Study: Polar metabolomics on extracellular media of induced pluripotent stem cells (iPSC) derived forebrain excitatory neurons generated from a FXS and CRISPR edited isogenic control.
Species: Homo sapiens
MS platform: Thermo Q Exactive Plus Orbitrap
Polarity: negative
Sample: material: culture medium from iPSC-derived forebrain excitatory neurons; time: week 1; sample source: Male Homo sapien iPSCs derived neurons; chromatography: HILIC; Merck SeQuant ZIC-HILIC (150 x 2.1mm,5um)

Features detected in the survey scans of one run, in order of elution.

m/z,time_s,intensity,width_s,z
226.109,661,3.2e4,6,-
119.043,661,3.2e4,9,-
123.066,661,3.0e4,7,-
84.027,661,3.0e4,6,-
96.044,661,2.9e4,12,-
336.859,662,2.6e5,15,-
330.842,662,1.9e5,13,1
91.021,662,1.2e5,260,-
196.885,662,7.7e4,18,-
213.186,662,3.5e4,18,-
122.054,662,3.0e4,9,-
218.905,664,1.3e5,19,-
259.840,664,7.5e4,16,-
175.936,664,6.4e4,16,-
316.861,664,5.5e4,11,-
199.133,664,3.0e4,13,-
232.874,665,6.6e4,12,-
216.897,665,6.5e4,19,-
94.037,665,4.2e4,45,-
122.975,665,3.7e4,26,-
352.824,665,4.3e4,12,-
136.939,667,1.1e5,25,-
180.077,667,4.4e4,9,-
129.018,667,4.1e4,19,-
179.882,667,3.6e4,6,-
320.828,667,3.5e4,6,-
250.837,667,3.0e4,10,-
144.044,667,3.0e4,9,-
252.915,668,1.3e5,4,-
158.934,668,9.9e4,13,-
238.891,668,8.9e4,10,-
176.932,668,8.0e4,28,-
238.879,668,5.3e4,19,1
111.008,668,5.1e4,9,-
332.969,668,4.4e4,5,-
265.148,668,3.9e4,32,-
270.926,668,3.8e4,3,-
358.841,668,3.6e4,9,-
317.828,668,3.2e4,5,-
260.873,668,4.2e4,7,-
192.909,670,6.8e4,12,-
254.857,670,4.4e4,11,-
224.906,670,4.3e4,11,-
216.918,670,3.0e4,7,-
121.028,672,2.2e5,58,-
175.024,672,5.0e4,19,-
134.071,674,7.9e4,9,-
143.035,674,6.2e4,16,-
176.046,674,5.5e4,15,-
115.014,674,5.3e4,7,-
97.003,674,5.0e4,13,-
117.045,674,4.7e4,31,-
187.073,674,4.1e4,26,-
108.032,674,4.0e4,6,-
72.992,674,3.8e4,10,-
126.030,674,3.5e4,7,-
122.071,674,3.5e4,10,-
126.019,674,3.4e4,19,-
158.054,674,3.4e4,26,-
122.054,674,3.4e4,10,-
197.057,674,3.0e4,10,-
74.992,677,1.7e5,16,-
78.958,677,1.5e5,23,-
193.035,677,9.7e4,41,-
263.097,677,5.4e4,22,-
84.019,677,5.1e4,23,-
168.049,678,3.1e4,54,-
95.060,678,3.0e4,12,-
96.968,680,2.5e5,70,-
155.065,680,3.8e4,48,-
172.070,680,3.8e4,20,-
186.067,680,3.1e4,13,-
165.077,683,6.4e4,31,-
185.046,683,5.9e4,15,-
151.039,683,3.9e4,108,-
93.045,683,3.5e4,32,-
111.019,684,2.4e5,67,-
128.034,684,2.0e5,19,-
203.093,684,8.1e4,41,-
188.954,684,5.5e4,79,-
122.966,684,5.3e4,89,-
76.003,684,4.8e4,7,-
192.077,684,3.9e4,34,-
110.071,684,3.8e4,29,-
146.046,684,3.7e4,9,-
126.030,684,3.4e4,20,-
144.019,684,3.3e4,16,-
108.032,684,3.1e4,12,-
176.043,686,3.8e4,26,-
148.961,687,6.9e4,80,-
115.003,687,3.6e4,13,-
121.028,689,2.1e5,32,-
117.020,690,9.6e4,12,-
134.071,690,8.3e4,20,-
169.051,690,7.6e4,28,-
205.073,690,7.0e4,58,-
155.035,690,6.8e4,10,-
182.046,690,5.0e4,28,-
147.055,690,4.0e4,35,-
219.088,690,3.8e4,28,-
218.068,690,3.8e4,31,-
141.066,690,3.4e4,25,-
234.099,690,3.2e4,4,-
155.045,690,3.0e4,16,-
226.073,691,6.5e4,6,-
170.046,691,5.7e4,10,-
232.084,691,5.5e4,16,-
176.082,691,4.7e4,51,-
201.089,691,4.6e4,34,-
174.041,691,4.1e4,12,-
189.041,691,3.9e4,10,-
146.046,691,3.9e4,7,-
197.057,691,3.7e4,10,-
109.003,691,3.4e4,7,-
206.046,691,3.3e4,19,-
139.006,691,3.3e4,29,-
258.100,691,3.2e4,7,-
218.104,691,3.1e4,52,-
231.089,691,3.0e4,7,-
160.070,691,3.0e4,23,-
173.957,691,3.0e4,32,-
74.992,693,1.8e5,33,-
76.990,693,3.7e4,58,-
220.101,694,4.2e4,36,-
158.943,694,4.0e4,49,-
140.977,694,3.2e4,48,-
131.081,696,1.5e5,20,-
162.959,696,1.5e5,86,-
176.941,696,4.6e4,74,-
263.125,696,3.9e4,36,-
100.003,696,3.5e4,17,-
224.916,697,3.6e4,55,-
199.133,700,3.1e4,22,-
90.932,702,5.6e4,90,-
215.068,702,3.9e4,4,-
227.106,702,3.4e4,6,-
134.071,707,9.1e4,13,-
84.019,707,4.2e4,12,-
215.093,707,4.1e4,19,-
218.068,707,3.9e4,36,-
115.014,707,3.6e4,13,-
187.073,707,3.5e4,6,-
172.070,707,3.1e4,6,-
176.046,709,5.8e4,17,-
155.045,709,3.2e4,10,-
123.030,709,3.0e4,13,-
180.957,710,1.1e5,80,-
136.948,710,4.0e4,79,-
158.054,712,4.8e4,16,-
262.908,713,5.6e4,76,-
172.976,713,3.5e4,71,-
121.028,715,1.9e5,13,-
230.105,715,6.5e4,7,-
104.024,715,5.8e4,12,-
76.003,715,5.1e4,6,-
100.003,715,4.6e4,13,-
117.045,715,4.1e4,17,-
108.032,715,4.1e4,26,-
246.100,715,3.9e4,15,-
126.030,715,3.4e4,10,-
141.030,715,3.1e4,19,-
126.019,716,3.4e4,12,-
72.008,716,3.2e4,33,-
236.870,718,1.6e5,45,-
149.054,718,3.3e4,6,-
207.088,718,3.0e4,26,-
160.892,719,5.8e4,22,-
159.893,719,4.3e4,83,-
115.029,719,3.3e4,13,-
93.045,719,3.2e4,26,-
227.068,719,3.1e4,4,-
197.083,719,3.0e4,12,-
227.105,719,3.0e4,16,-
234.872,720,2.4e5,51,-
242.873,720,1.5e5,51,-
156.894,720,4.3e4,35,-
237.871,722,2.7e5,51,-
136.050,722,2.6e5,6,-
196.935,722,6.0e4,79,-
161.893,722,3.2e4,17,-
254.926,722,3.1e4,74,-
239.871,723,1.5e5,51,-
213.186,725,3.0e4,60,-
192.919,726,4.4e4,73,-
74.992,729,1.7e5,7,-
246.930,729,5.8e4,73,-
222.915,731,7.3e4,74,-
201.089,731,4.0e4,16,-
123.030,731,3.5e4,10,-
158.054,731,3.1e4,15,-
215.057,731,3.0e4,12,-
220.084,731,3.0e4,9,-
122.975,732,3.4e4,35,-
140.977,732,3.0e4,29,-
121.028,734,2.1e5,87,-
140.965,734,6.0e4,80,-
76.003,734,4.6e4,12,-
79.029,734,4.1e4,12,-
153.030,734,3.6e4,9,-
84.019,734,3.3e4,9,-
164.939,734,3.3e4,20,-
78.958,735,1.7e5,59,-
156.942,735,1.2e5,83,-
144.019,735,3.6e4,10,-
155.045,735,3.1e4,13,-
176.045,736,3.8e4,9,-
74.992,738,1.8e5,20,-
228.932,738,7.3e4,77,-
132.983,738,3.7e4,74,-
114.935,738,3.6e4,22,-
158.943,738,3.5e4,23,-
125.899,741,4.0e4,13,-
76.990,741,3.7e4,29,-
238.948,741,3.1e4,45,1
96.968,744,2.3e5,25,-
88.969,745,5.0e4,17,-
172.938,745,3.4e4,13,-
75.993,745,3.3e4,64,-
148.062,748,6.5e4,61,-
217.073,748,5.0e4,14,-
126.030,748,4.4e4,13,-
197.083,748,4.0e4,16,-
97.003,748,3.8e4,22,-
108.032,748,3.7e4,12,-
152.001,751,7.1e4,231,-
222.078,751,3.7e4,6,-
125.899,751,3.7e4,7,-
173.957,751,3.6e4,30,-
141.091,751,3.3e4,6,-
172.957,752,2.7e5,91,-
200.173,752,3.6e4,49,-
199.133,754,3.0e4,13,-
93.045,755,4.1e4,29,-
186.067,755,4.0e4,13,-
283.074,755,3.9e4,27,-
395.251,755,3.4e4,13,-
236.105,755,3.3e4,69,-
77.968,755,3.2e4,41,-
107.024,757,2.8e5,19,-
123.901,757,1.3e5,96,-
117.020,757,1.3e5,17,-
225.089,757,1.2e5,7,-
319.064,757,8.9e4,14,-
243.100,757,6.4e4,6,-
229.084,757,6.3e4,6,-
230.105,757,6.2e4,33,-
218.068,757,5.9e4,35,-
165.040,757,5.9e4,16,-
232.084,757,5.8e4,17,-
119.035,757,4.9e4,12,-
331.184,757,4.7e4,16,-
220.084,757,4.5e4,6,-
314.190,757,4.4e4,19,1
146.046,757,4.2e4,9,-
144.019,757,4.1e4,9,-
84.019,757,4.1e4,19,-
123.030,757,4.0e4,17,-
115.014,757,3.9e4,6,-
141.066,757,3.8e4,29,-
119.043,757,3.7e4,6,-
245.079,757,3.4e4,7,-
226.109,757,3.4e4,4,-
178.073,757,3.2e4,7,-
153.030,757,3.2e4,9,-
239.068,757,3.2e4,12,-
201.089,757,3.1e4,13,-
123.038,757,3.1e4,7,-
227.106,757,3.0e4,14,-
293.176,758,2.1e5,72,1
235.121,758,1.7e5,78,1
170.996,758,1.4e5,80,-
263.125,758,9.7e4,19,1
100.932,758,5.0e4,26,-
146.094,758,3.9e4,19,-
230.076,760,1.5e5,20,1
185.090,760,1.3e5,25,-
203.088,760,1.3e5,26,-
219.066,760,9.2e4,26,-
265.057,760,7.3e4,17,1
115.920,760,5.0e4,22,-
125.899,760,4.9e4,12,-
211.097,760,4.2e4,17,-
371.177,760,3.3e4,16,-
353.178,760,3.3e4,10,-
165.074,760,3.1e4,23,-
259.059,760,4.6e4,27,-
387.154,760,3.1e4,16,-
151.117,761,9.1e4,16,-
221.154,761,6.8e4,72,-
291.055,761,6.3e4,16,-
238.128,761,4.9e4,27,-
139.006,761,3.4e4,23,-
243.081,763,7.4e4,24,-
172.070,763,4.0e4,25,-
110.071,763,3.2e4,13,-
191.019,763,3.2e4,12,-
96.968,764,2.2e5,54,-
74.992,764,1.6e5,19,-
180.077,764,5.0e4,19,-
244.084,764,4.9e4,8,-
112.050,764,4.3e4,27,-
205.086,764,3.4e4,14,-
227.106,764,3.2e4,9,-
207.139,764,3.0e4,9,-
262.908,768,3.1e4,17,-
98.035,770,4.7e4,16,-
182.056,770,3.6e4,19,-
153.030,770,3.6e4,27,-
72.008,770,3.5e4,27,-
107.024,771,2.7e5,10,-
214.073,771,1.5e5,26,-
117.020,771,1.5e5,13,-
147.030,771,1.1e5,29,-
228.089,771,1.0e5,39,-
160.062,771,9.6e4,17,-
159.030,771,9.2e4,29,-
169.051,771,9.2e4,16,-
185.046,771,8.8e4,10,-
135.067,771,7.6e4,38,-
203.057,771,7.4e4,46,-
155.035,771,7.4e4,17,-
151.062,771,7.4e4,13,-
217.073,771,7.3e4,10,-
149.035,771,6.9e4,9,-
140.046,771,6.8e4,16,-
172.051,771,6.4e4,27,-
239.105,771,6.4e4,13,-
176.057,771,6.2e4,49,-
190.062,771,6.2e4,16,-
137.046,771,6.1e4,17,-
242.105,771,6.0e4,17,-
115.029,771,5.5e4,33,-
182.046,771,5.5e4,33,-
170.046,771,5.4e4,29,-
108.044,771,5.3e4,67,-
147.055,771,5.3e4,13,-
146.046,771,5.2e4,13,-
215.093,771,5.2e4,17,-
269.116,771,5.1e4,10,-
267.100,771,4.9e4,12,-
197.083,771,4.9e4,26,-
230.068,771,4.8e4,8,-
94.040,771,4.7e4,16,-
79.029,771,4.7e4,26,-
117.045,771,4.7e4,27,-
219.088,771,4.6e4,40,-
207.088,771,4.5e4,27,-
246.100,771,4.5e4,15,-
218.104,771,4.5e4,10,-
149.054,771,4.4e4,17,-
186.067,771,4.1e4,13,-
220.084,771,4.1e4,14,-
282.111,771,4.1e4,10,-
197.057,771,4.0e4,6,-
97.003,771,4.0e4,19,-
257.116,771,4.0e4,11,-
126.030,771,3.9e4,16,-
264.100,771,3.9e4,6,-
158.054,771,3.9e4,19,-
164.065,771,3.9e4,12,-
84.019,771,3.8e4,10,-
181.051,771,3.8e4,10,-
192.077,771,3.8e4,17,-
163.050,771,3.7e4,13,-
174.041,771,3.7e4,23,-
144.019,771,3.7e4,17,-
135.038,771,3.6e4,9,-
141.030,771,3.5e4,19,-
167.107,771,3.5e4,49,-
160.070,771,3.5e4,17,-
268.095,771,3.5e4,4,-
271.095,771,3.5e4,10,-
201.089,771,3.5e4,12,-
149.082,771,3.3e4,12,-
115.050,771,3.3e4,7,-
280.095,771,3.3e4,9,-
168.041,771,3.3e4,16,-
187.098,771,3.2e4,26,-
266.116,771,3.1e4,10,-
153.066,771,3.1e4,6,-
206.068,771,3.0e4,10,-
83.013,771,3.0e4,17,-
143.036,773,7.5e4,16,-
125.899,773,3.8e4,9,-
227.068,773,3.5e4,14,-
189.041,773,3.5e4,14,-
141.020,773,3.1e4,6,-
126.055,774,1.8e5,101,-
76.990,776,3.0e4,19,-
143.915,777,1.2e5,168,-
114.935,777,4.9e4,80,-
125.899,780,3.9e4,6,-
128.932,781,2.5e5,376,-
128.034,781,2.4e5,130,-
94.040,781,4.8e4,7,-
76.003,781,4.7e4,22,-
189.041,781,4.5e4,9,-
84.019,781,4.4e4,14,-
178.062,781,4.3e4,6,-
141.030,781,4.3e4,10,-
